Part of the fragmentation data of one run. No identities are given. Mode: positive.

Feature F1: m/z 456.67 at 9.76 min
331.48 509
349.47 534
349.51 401
359.51 373
363.50 392
363.54 485
377.50 443
377.53 457
381.53 497
391.53 391
391.56 766
409.56 999
409.59 932
423.62 611
423.66 183
441.61 477
441.65 480

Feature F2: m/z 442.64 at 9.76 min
287.41 306
315.44 314
315.47 326
333.46 519
347.49 357
347.53 380
361.49 467
365.52 540
375.52 392
375.55 528
393.54 999
393.58 664
396.67 187
407.57 328
407.61 477
425.60 667
425.64 346

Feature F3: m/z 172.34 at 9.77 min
57.13 105
60.10 176
74.17 30
116.22 251
130.29 195
172.34 999

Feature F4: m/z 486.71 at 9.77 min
173.54 299
331.48 316
345.48 324
359.50 487
377.53 405
387.53 313
391.56 491
405.56 463
409.59 337
419.59 602
419.62 332
437.58 295
437.61 999
438.62 366
451.64 527
451.68 283
469.67 465
469.71 149
470.68 191
486.64 918

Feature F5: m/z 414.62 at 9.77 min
227.33 240
245.36 287
259.39 361
273.38 270
277.42 210
287.41 495
301.44 218
305.44 508
315.43 268
319.47 542
333.46 458
337.50 373
347.49 484
365.52 999
379.55 494
397.58 489

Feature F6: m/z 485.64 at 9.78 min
81.15 98
95.18 150
173.54 91
291.52 120
293.54 125
339.57 107
359.50 107
377.53 89
391.56 112
405.56 145
419.59 146
436.60 93
437.58 101
437.61 213
451.64 136
451.68 63
468.66 58
469.67 101
485.64 999
485.70 61

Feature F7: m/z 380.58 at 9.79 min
229.35 294
243.38 321
271.40 361
285.43 501
289.39 298
289.43 351
303.42 278
303.46 495
313.45 278
317.49 298
331.48 451
345.51 435
349.51 434
363.54 820
380.59 325
380.61 358
380.69 999

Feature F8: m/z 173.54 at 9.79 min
57.13 91
58.13 43
59.11 13
60.10 150
61.11 28
66.04 7
74.17 15
116.22 94
117.19 13
117.23 146
130.29 34
131.29 166
141.07 7
145.24 16
146.84 9
146.85 17
146.86 11
173.27 42
173.30 30
173.34 999
173.54 17

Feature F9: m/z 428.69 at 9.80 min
83.13 377
109.17 381
165.25 999
166.26 562
197.31 844
198.32 616
303.42 348
321.45 483
349.47 441
353.51 488
363.50 427
363.54 339
381.53 841
381.57 427
395.56 368
413.59 430

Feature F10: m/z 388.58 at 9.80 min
99.14 460
125.18 404
185.26 711
219.32 478
233.35 481
247.34 516
261.37 434
279.40 893
303.46 430
307.42 591
311.46 504
321.45 430
321.49 410
335.52 710
339.48 999
353.55 441
388.69 349

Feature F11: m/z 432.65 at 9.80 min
136.20 373
245.36 393
263.39 397
273.38 348
291.41 436
305.44 473
323.47 548
333.46 381
341.50 348
351.49 671
355.53 444
365.52 601
373.53 369
383.55 999
401.56 400
432.63 428
432.67 249
432.74 435

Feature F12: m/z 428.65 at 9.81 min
83.13 258
95.14 187
109.17 228
157.24 200
165.25 999
197.31 845
214.36 225
254.43 180
301.44 176
333.50 198
361.52 212
379.51 169
379.55 369
392.63 175
393.58 201
411.61 219

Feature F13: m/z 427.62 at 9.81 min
83.13 244
109.17 208
157.24 208
165.25 999
197.31 765
214.36 225
301.44 212
333.50 243
351.49 197
361.52 281
379.51 214
379.55 510
392.63 217
393.58 217
411.57 215
411.61 310

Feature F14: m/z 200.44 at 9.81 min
55.99 206
57.13 232
71.16 98
77.01 38
81.15 120
85.19 41
91.04 34
91.14 47
95.18 38
97.06 109
110.89 27
115.09 338
118.08 39
123.20 76
123.24 124
136.08 139
138.12 63
146.84 33
146.85 46
151.23 44
158.31 39
159.12 107
159.24 45
159.32 144
173.54 72
187.32 51
200.34 562
200.44 999

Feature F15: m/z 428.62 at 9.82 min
83.13 240
109.17 232
165.25 999
197.31 713
214.36 207
301.44 203
315.47 170
319.47 250
333.50 245
347.49 216
351.49 205
361.52 290
379.51 264
379.55 494
393.58 243
411.61 242

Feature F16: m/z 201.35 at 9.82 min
55.11 208
59.11 173
67.12 207
71.12 178
81.15 837
83.17 277
93.16 229
95.18 235
123.20 254
123.24 999
133.23 338
136.08 46
142.95 37
151.23 165
169.29 167
187.32 417
201.33 204
201.44 170

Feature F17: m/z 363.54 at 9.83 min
126.18 292
162.22 785
176.24 999
190.24 270
190.27 362
218.30 459
222.30 891
262.47 290
273.38 272
273.42 272
287.45 331
305.44 373
307.58 460
333.46 274
333.50 403
334.46 956
349.51 263

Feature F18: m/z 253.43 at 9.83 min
57.09 262
81.15 279
85.11 91
93.16 265
95.18 257
107.19 277
109.21 452
119.20 265
123.17 287
133.23 297
149.28 417
151.19 82
159.27 228
175.29 231
193.31 316
221.34 451
225.41 485
253.39 285
253.43 999

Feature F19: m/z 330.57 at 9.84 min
95.18 79
127.16 40
133.23 75
137.23 85
172.30 92
173.31 131
174.31 81
203.31 96
221.37 113
235.40 127
263.42 548
264.43 75
271.40 114
281.42 105
281.45 134
299.42 86
330.57 999

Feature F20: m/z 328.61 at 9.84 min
84.13 37
95.18 105
97.20 55
140.25 259
142.23 71
144.21 45
170.25 282
172.30 999
173.31 59
328.61 75

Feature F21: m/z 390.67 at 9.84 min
81.15 271
109.17 243
121.22 122
147.26 170
149.17 285
193.31 316
225.37 286
273.46 113
291.48 176
305.51 162
313.45 123
313.47 291
323.54 999
324.55 180
331.48 159
341.50 120
359.50 145

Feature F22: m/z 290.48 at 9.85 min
57.13 46
85.15 45
88.16 66
106.19 105
107.20 70
111.15 75
121.22 44
125.18 80
135.25 64
145.25 46
163.27 295
191.30 57
195.33 163
209.32 149
241.38 184
290.58 999

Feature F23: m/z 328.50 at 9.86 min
95.18 96
97.20 57
140.25 240
142.23 53
144.21 35
170.25 216
172.30 999
328.61 75

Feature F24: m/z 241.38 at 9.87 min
67.12 167
79.13 163
93.16 190
95.18 165
97.12 45
107.19 165
111.15 323
121.22 288
125.18 389
132.10 33
135.25 343
145.25 233
163.27 999
181.30 210
191.30 164
209.32 291
227.35 254
241.47 413

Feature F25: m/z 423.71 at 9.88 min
240.47 999
241.47 127
375.52 44
389.58 35
407.57 41
407.61 32
423.62 35
423.71 165

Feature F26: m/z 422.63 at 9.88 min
173.54 44
240.47 999
271.40 47
285.43 57
299.42 51
313.45 78
327.48 59
331.48 63
345.51 100
355.51 55
373.50 49
373.53 110
387.56 67
391.56 75
405.59 106
422.64 57

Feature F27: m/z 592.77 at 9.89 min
95.14 259
95.18 202
96.18 266
97.16 347
109.17 226
165.25 193
167.24 168
173.54 223
231.33 182
244.51 555
288.58 296
451.62 222
465.65 206
497.71 219
525.73 250
542.68 479
543.76 447
543.80 196
557.79 525
557.83 209
558.79 204
561.75 174
574.74 999
575.74 203
575.82 483
592.79 288
592.83 425
592.93 416

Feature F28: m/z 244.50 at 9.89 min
57.13 172
62.12 228
71.16 94
85.19 47
202.23 10
244.51 999

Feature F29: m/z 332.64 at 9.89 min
88.16 217
150.26 55
173.54 47
199.31 49
205.33 72
213.34 47
241.36 52
265.41 60
270.55 193
273.42 59
283.43 91
287.45 63
301.44 57
315.47 64
332.59 45
332.65 999

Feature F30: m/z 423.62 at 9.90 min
240.47 999
241.47 118
271.40 77
285.43 72
313.45 95
331.48 84
345.51 75
373.53 78
375.52 102
375.55 98
389.58 79
391.56 115
407.57 99
407.61 78
423.58 108
423.62 151
423.71 155

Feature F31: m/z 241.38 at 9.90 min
57.13 233
69.10 60
81.15 232
95.18 229
105.17 212
107.19 153
119.20 181
123.20 214
147.26 828
151.22 196
165.29 564
173.54 369
175.29 233
193.31 999
202.23 723
211.34 176
225.37 199
229.37 236

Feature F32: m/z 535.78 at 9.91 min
173.54 187
221.31 126
253.37 719
254.37 90
409.57 92
423.60 78
427.60 96
441.63 80
441.66 67
455.62 76
459.62 65
459.66 127
469.65 191
469.69 83
483.72 85
487.64 78
487.68 243
487.72 106
501.71 193
501.75 154
504.73 82
519.70 70
519.74 239
519.77 135
535.71 257
535.75 531
535.78 116
535.87 999

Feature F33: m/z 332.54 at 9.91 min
88.16 190
150.26 63
187.30 46
205.33 105
230.36 76
233.35 45
259.39 45
265.41 65
270.55 212
273.42 71
283.43 97
301.44 57
304.48 49
315.47 45
332.59 80
332.65 999

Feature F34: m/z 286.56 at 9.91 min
57.13 116
71.16 67
85.19 44
86.15 268
93.16 53
100.17 433
107.19 45
135.21 48
171.23 45
195.29 56
227.33 66
245.51 125
268.53 999
269.53 57
286.54 85
286.56 624

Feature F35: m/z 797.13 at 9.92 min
107.19 82
112.01 77
112.86 72
119.20 86
123.20 104
131.65 98
136.20 82
143.20 93
143.54 84
146.84 113
146.85 128
146.86 118
151.85 83
162.79 95
163.26 101
165.22 110
173.54 145
201.29 134
234.50 110
244.51 436
249.04 116
269.33 117
288.57 999
289.58 238
393.29 143
460.83 137
797.13 217
797.29 119

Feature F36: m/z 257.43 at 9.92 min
57.09 77
81.15 90
91.14 71
93.16 70
95.14 399
95.18 77
97.16 82
99.14 120
105.17 78
107.19 74
119.20 79
161.29 83
189.31 87
197.35 227
207.34 560
225.37 999

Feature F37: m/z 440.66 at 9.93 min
285.43 249
313.45 347
331.48 438
345.51 528
349.51 215
359.50 330
363.54 381
373.53 484
377.53 206
377.57 200
391.53 266
391.56 999
405.59 539
409.59 248
423.58 254
423.62 688
440.67 157

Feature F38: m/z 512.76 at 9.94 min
173.54 338
343.49 297
357.52 320
371.52 337
385.55 538
389.55 290
399.58 270
403.57 421
413.57 305
417.60 503
431.56 263
431.60 489
435.60 286
435.63 334
445.63 599
445.66 337
449.66 180
463.62 459
463.66 999
463.69 279
464.66 370
477.68 675
477.72 295
478.69 242
481.68 165
495.68 180
495.71 461
496.72 247

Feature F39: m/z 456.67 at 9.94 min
299.42 319
303.42 310
331.48 447
349.47 340
349.51 403
359.50 311
363.54 325
367.54 307
377.53 566
381.53 316
381.57 437
391.56 588
409.56 628
409.59 999
423.62 502
441.65 433

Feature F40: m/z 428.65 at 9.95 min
261.37 362
275.40 308
303.42 450
303.46 321
321.45 516
335.48 334
335.52 289
349.47 464
353.51 533
363.50 355
363.54 479
381.53 999
381.57 421
395.56 352
395.60 360
413.59 350

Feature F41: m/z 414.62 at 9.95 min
229.35 309
257.37 306
275.40 351
289.43 567
307.42 407
307.46 417
317.45 349
321.49 542
335.44 316
335.48 501
339.48 548
339.52 341
349.51 660
367.50 718
367.54 999
381.57 390

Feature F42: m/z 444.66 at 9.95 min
115.15 155
173.54 234
275.40 258
303.42 369
317.45 460
331.45 229
335.48 452
345.48 331
349.51 415
353.51 271
363.50 596
367.54 469
377.53 541
377.57 257
395.56 999
409.59 323
426.69 140
427.62 378
444.75 142

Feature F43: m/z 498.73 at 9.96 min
311.44 270
329.46 287
343.49 301
357.49 277
371.52 384
389.55 482
399.58 277
403.57 370
403.61 265
407.57 284
417.57 391
421.60 322
431.60 446
431.63 388
449.63 874
449.66 435
450.63 333
463.66 560
463.69 377
464.66 221
481.68 484
481.72 256
482.69 228
498.66 999
498.79 155

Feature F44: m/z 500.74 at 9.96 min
315.44 345
343.49 444
361.49 469
361.52 357
375.52 543
375.55 439
393.54 550
403.57 516
407.57 351
421.57 545
421.60 388
425.60 384
435.60 565
435.63 780
453.63 999
453.66 781
454.63 386
467.65 349
467.69 473
471.67 269
485.69 305

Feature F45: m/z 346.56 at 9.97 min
85.15 101
111.15 149
173.30 91
201.33 157
219.36 189
229.35 130
237.38 323
247.38 393
251.41 116
261.41 106
265.41 999
266.41 145
279.44 371
287.41 84
297.46 125
346.55 85

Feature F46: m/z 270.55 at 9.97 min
57.13 140
67.12 58
71.16 76
81.15 79
88.16 203
95.18 93
109.21 74
111.19 68
119.20 66
133.23 59
135.25 71
175.32 255
179.28 56
193.35 64
239.40 54
270.55 999

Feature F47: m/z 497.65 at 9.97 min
93.16 149
94.17 92
95.18 88
107.19 110
133.23 81
147.26 81
149.24 132
173.54 105
289.50 101
343.49 87
371.52 99
403.57 107
417.57 95
421.60 109
431.60 120
449.63 283
449.66 79
463.65 130
463.69 100
467.65 50
480.71 46
481.68 174
481.72 55
497.65 999
497.69 52

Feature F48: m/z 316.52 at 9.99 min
72.15 125
123.17 106
132.23 107
153.24 123
165.25 181
189.28 103
205.33 180
221.34 130
221.37 175
225.34 103
231.37 105
249.36 101
249.40 425
267.39 215
267.42 999
284.47 103
299.48 102

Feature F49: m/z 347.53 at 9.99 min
69.10 51
107.19 47
113.17 999
214.33 124
238.39 64
246.39 70
248.38 48
266.41 197
274.42 163
287.41 54
287.45 66
315.43 46
315.47 55
316.47 180
329.50 55
347.49 79
347.53 114

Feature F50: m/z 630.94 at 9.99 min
135.21 32
163.24 30
167.24 37
169.25 29
173.54 208
173.55 40
181.27 30
193.28 34
231.33 35
251.34 29
457.60 28
489.66 35
495.69 28
503.69 50
517.68 28
531.71 40
531.75 44
549.74 52
549.78 34
563.77 54
563.81 67
577.84 32
613.04 225
614.05 95
630.84 38
630.89 29
631.02 37
631.07 999

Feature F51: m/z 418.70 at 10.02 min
136.20 999
137.20 36
201.31 47
288.58 124
369.52 38
387.56 32
401.59 31
418.70 483
418.77 51

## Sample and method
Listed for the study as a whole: Synechococcus, environmental samples
MS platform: Orbitrap ID-X
Preparation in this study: Solid-phase extraction (PPL) of marine DOM and algal extracts; LC-MS/MS on Orbitrap ID-X, positive mode, data-dependent MS2.
Sample: method: Orbitrap ID-X, positive mode, MS2; extract: PPL solid-phase extraction
Project: DOM Interlab-LCMS 2021 - lab13
MassIVE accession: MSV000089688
